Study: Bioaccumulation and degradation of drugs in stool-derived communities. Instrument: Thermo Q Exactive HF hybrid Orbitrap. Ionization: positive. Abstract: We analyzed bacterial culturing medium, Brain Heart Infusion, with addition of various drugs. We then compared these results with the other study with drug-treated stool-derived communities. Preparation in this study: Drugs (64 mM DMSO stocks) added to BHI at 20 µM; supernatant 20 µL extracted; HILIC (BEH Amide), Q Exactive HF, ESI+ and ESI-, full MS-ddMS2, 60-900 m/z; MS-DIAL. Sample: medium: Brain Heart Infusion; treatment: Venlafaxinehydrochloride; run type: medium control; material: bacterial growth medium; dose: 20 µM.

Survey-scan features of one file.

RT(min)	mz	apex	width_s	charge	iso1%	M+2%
2.90	74.0241	2.8e6	2	-	-	-
2.90	201.0870	1.9e6	2	-	-	-
2.90	631.2759	1.6e6	2	1	29	-
2.90	802.4454	9.1e5	2	-	-	-
2.90	545.2558	8.7e5	2	-	-	-
2.90	368.6975	7.6e5	2	2	43	-
2.90	406.1822	7.5e5	2	-	-	-
2.90	489.2766	7.3e5	2	-	-	-
2.90	523.2250	7.0e5	2	-	-	-
2.90	187.0714	6.5e5	3	-	-	-
2.90	339.1400	6.2e5	3	-	-	-
2.90	388.1824	5.7e5	2	-	-	-
2.90	401.1780	5.4e5	2	-	-	-
2.90	263.6346	5.3e5	3	-	-	-
2.90	336.6911	4.9e5	2	-	-	-
2.90	621.8179	4.7e5	2	-	-	-
2.90	700.3263	4.7e5	3	-	-	-
2.90	544.3201	4.6e5	2	-	-	-
2.90	365.1820	4.2e5	2	-	-	-
2.90	70.0292	4.0e5	2	-	-	-
2.90	383.1660	4.0e5	2	-	-	-
2.90	728.6949	3.9e5	2	3	157	-
2.91	310.1761	3.8e6	2	1	19	-
2.91	646.6615	3.6e6	2	3	100	-
2.91	178.0710	3.6e6	3	-	-	-
2.91	259.1400	3.3e6	4	1	12	-
2.91	204.0979	2.7e6	2	-	-	-
2.91	405.7110	1.3e6	2	2	45	-
2.91	208.0816	1.0e6	2	-	-	-
2.91	306.1296	8.8e5	4	-	-	-
2.91	546.2882	7.4e5	2	-	-	-
2.91	264.1078	6.6e5	2	-	-	-
2.91	317.1454	6.5e5	2	-	-	-
2.91	556.2982	5.9e5	3	2	65	-
2.91	222.0972	5.7e5	2	-	-	-
2.91	350.1559	5.0e5	2	-	-	-
2.91	666.9969	4.8e5	2	-	-	-
2.91	401.7262	4.6e5	3	-	-	-
2.91	240.0969	3.8e5	3	-	-	-
2.91	295.1136	4.1e6	2	1	10	-
2.91	282.1183	3.9e6	2	-	-	-
2.91	324.0592	3.2e6	2	-	-	-
2.91	133.5843	2.6e6	2	-	-	-
2.91	250.0922	2.4e6	2	-	-	-
2.91	220.0816	2.2e6	2	-	-	-
2.91	274.1034	1.7e6	3	-	-	-
2.91	403.2300	1.6e6	8	-	-	-
2.91	192.0866	1.4e6	2	-	-	-
2.91	112.0507	1.4e6	2	-	-	-
2.91	259.0924	1.3e6	2	-	-	-
2.91	408.2094	1.3e6	2	-	-	-
2.91	561.2515	1.3e6	3	1	23	-
2.91	411.1612	8.7e5	2	-	-	-
2.91	292.1027	8.4e5	2	-	-	-
2.91	378.1507	8.3e5	2	-	-	-
2.91	555.2047	8.1e5	2	-	-	-
2.91	283.1524	7.7e5	2	-	-	-
2.91	590.2982	7.5e5	2	2	50	-
2.91	191.0662	7.4e5	2	-	-	-
2.91	389.2154	7.1e5	2	-	-	-
2.91	279.1187	6.4e5	2	-	-	-
2.91	324.1842	6.2e5	2	-	-	-
2.91	171.1128	5.9e5	2	-	-	-
2.91	886.4151	5.3e5	2	-	-	-
2.91	581.8144	4.9e5	2	-	-	-
2.91	353.2115	4.6e5	3	-	-	-
2.91	172.1080	4.1e5	2	-	-	-
2.91	396.1613	4.1e5	2	-	-	-
2.91	279.1979	3.9e5	3	-	-	-
2.92	276.1191	4.7e6	2	1	12	-
2.92	253.1297	3.6e6	2	1	12	-
2.92	143.1054	3.5e6	2	-	-	-
2.92	305.1454	3.5e6	2	-	-	-
2.92	303.2027	3.1e6	3	1	13	-
2.92	262.1035	2.6e6	2	-	-	-
2.92	161.1284	1.9e6	2	-	-	-
2.92	231.0976	1.5e6	4	-	-	-
2.92	238.0922	1.2e6	2	-	-	-
2.92	313.1748	1.2e6	2	-	-	-
2.92	309.1293	1.1e6	2	-	-	-
2.92	381.7107	1.1e6	2	2	31	-
2.92	344.2002	9.3e5	2	-	-	-
2.92	253.0852	8.9e5	2	-	-	-
2.92	249.1451	7.5e5	3	-	-	-
2.92	264.1191	7.0e5	2	-	-	-
2.92	435.1725	6.4e5	2	-	-	-
2.92	389.1667	5.5e5	3	-	-	-
2.92	392.1660	5.3e5	3	-	-	-
2.92	414.1272	4.1e5	2	-	-	-
2.93	136.5896	2.4e6	2	-	-	-
2.93	285.2034	2.3e6	2	-	-	-
2.93	646.3232	1.8e6	2	-	-	-
2.93	361.2082	1.1e6	2	-	-	-
2.93	152.0567	8.2e5	2	-	-	-
2.94	272.1718	4.1e6	4	1	13	-
2.94	476.1991	4.0e6	2	1	26	-
2.94	364.0654	3.8e6	2	1	9	-
2.94	157.0743	3.6e6	2	-	-	-
2.94	234.1084	3.1e6	4	1	10	-
2.94	147.1123	1.7e6	1	-	-	-
2.94	589.3105	1.3e6	2	-	-	-
2.94	361.2198	1.2e6	2	-	-	-
2.94	95.0607	1.2e6	2	-	-	-
2.94	83.0608	1.1e6	2	-	-	-
2.94	404.2503	1.0e6	4	-	-	-
2.94	93.0451	9.9e5	2	-	-	-
2.94	436.2408	9.6e5	2	-	-	-
2.94	408.2343	8.5e5	4	-	-	-
2.94	251.1918	8.1e5	2	-	-	-
2.94	440.2381	7.3e5	2	-	-	-
2.94	400.7190	6.9e5	2	-	-	-
2.94	342.1774	6.8e5	3	-	-	-
2.94	435.2407	5.1e5	2	-	-	-
2.94	265.2388	4.9e5	5	-	-	-
2.94	445.2768	4.8e5	3	-	-	-
2.94	111.0556	4.2e5	6	-	-	-
2.94	204.0869	3.7e5	2	-	-	-
2.94	155.5318	3.4e5	2	-	-	-
2.94	446.2610	3.0e6	2	1	25	-
2.94	257.1973	2.1e6	2	-	-	-
2.94	260.1718	1.4e6	2	-	-	-
2.94	193.0819	1.1e6	2	-	-	-
2.94	414.2462	1.1e6	3	-	-	-
2.94	261.1193	1.1e6	2	-	-	-
2.94	695.6731	8.8e5	2	3	140	-
2.94	388.2306	7.4e5	5	-	-	-
2.94	432.2445	6.6e5	8	-	-	-
2.94	476.2718	6.6e5	4	-	-	-
2.94	427.2302	6.0e5	3	-	-	-
2.94	321.2211	4.0e5	2	-	-	-
2.95	457.2771	3.2e6	2	-	-	-
2.95	675.2837	1.8e6	3	1	34	-
2.95	336.1400	1.8e6	2	-	-	-
2.95	675.3310	1.7e6	2	1	42	-
2.95	400.2305	1.5e6	3	-	-	-
2.95	252.1344	1.4e6	1	-	-	-
2.95	315.2028	1.3e6	3	-	-	-
2.95	174.4711	1.1e6	1	-	-	-
2.95	175.7704	1.1e6	2	-	-	-
2.95	574.8058	9.6e5	2	-	-	-
2.95	315.7130	8.2e5	2	-	-	-
2.95	290.2074	7.5e5	4	-	-	-
2.95	517.2737	6.0e5	5	-	-	-
2.95	533.2933	5.8e5	2	-	-	-
2.95	158.0925	4.0e6	2	-	-	-
2.95	257.1245	2.2e6	4	-	-	-
2.95	582.3014	1.1e6	3	2	89	-
2.95	181.1565	7.5e5	3	-	-	-
2.95	258.1870	6.5e5	4	-	-	-
2.95	108.0558	4.3e5	1	-	-	-
2.96	138.1366	3.2e6	2	-	-	-
2.96	263.0875	2.0e6	3	-	-	-
2.96	577.2469	1.7e6	3	-	-	-
2.96	70.0657	1.6e6	4	-	-	-
2.96	611.3043	1.2e6	2	-	-	-
2.96	174.1350	1.1e6	2	-	-	-
2.96	112.0872	1.0e6	3	-	-	-
2.96	112.0758	9.5e5	2	-	-	-
2.96	241.1293	8.4e5	3	-	-	-
2.96	275.1790	7.8e5	2	-	-	-
2.96	440.2142	6.8e5	3	-	-	-
2.96	113.0712	6.5e5	2	-	-	-
2.96	146.6123	5.0e5	2	-	-	-
2.97	293.2182	3.2e6	2	-	-	-
2.97	372.2242	2.4e6	2	-	-	-
2.97	317.1931	2.0e6	2	-	-	-
2.97	360.2241	1.8e6	4	-	-	-
2.97	101.1076	1.3e6	2	-	-	-
2.97	191.0663	1.0e6	2	-	-	-
2.97	322.7083	9.9e5	3	-	-	-
2.97	92.1313	9.6e5	2	-	-	-
2.97	131.0835	8.9e5	2	-	-	-
2.97	438.7360	8.6e5	2	-	-	-
2.97	146.6144	6.7e5	2	-	-	-
2.97	147.6139	6.3e5	2	-	-	-
2.97	82.0656	5.6e5	2	-	-	-
2.97	430.2414	4.4e6	2	1	19	-
2.97	257.2336	4.0e6	2	-	-	-
2.97	396.2368	3.9e6	2	2	35	-
2.97	289.1871	3.2e6	2	-	-	-
2.97	490.2148	3.1e6	2	-	-	-
2.97	247.6579	3.0e6	3	-	-	-
2.97	494.3088	3.0e6	2	-	-	-
2.97	313.1868	1.4e6	2	-	-	-
2.97	669.3521	1.4e6	2	2	63	-
2.97	102.0916	7.6e5	4	-	-	-
2.97	431.2616	7.0e5	4	-	-	-
2.97	146.1289	6.2e5	2	-	-	-
2.98	213.0983	3.1e6	4	-	-	-
2.98	391.2009	2.4e6	2	-	-	-
2.98	222.6557	1.9e6	4	-	-	-
2.98	533.2751	1.3e6	2	-	-	-
2.98	558.3254	1.2e6	2	-	-	-
2.98	257.1791	1.1e6	2	-	-	-
2.98	402.2336	9.3e5	2	-	-	-
2.98	390.2346	7.5e5	2	-	-	-
2.98	475.2882	5.4e5	2	-	-	-
2.98	301.1869	5.0e5	3	-	-	-
2.98	329.1936	5.0e5	4	-	-	-
2.98	244.1839	4.0e5	2	-	-	-
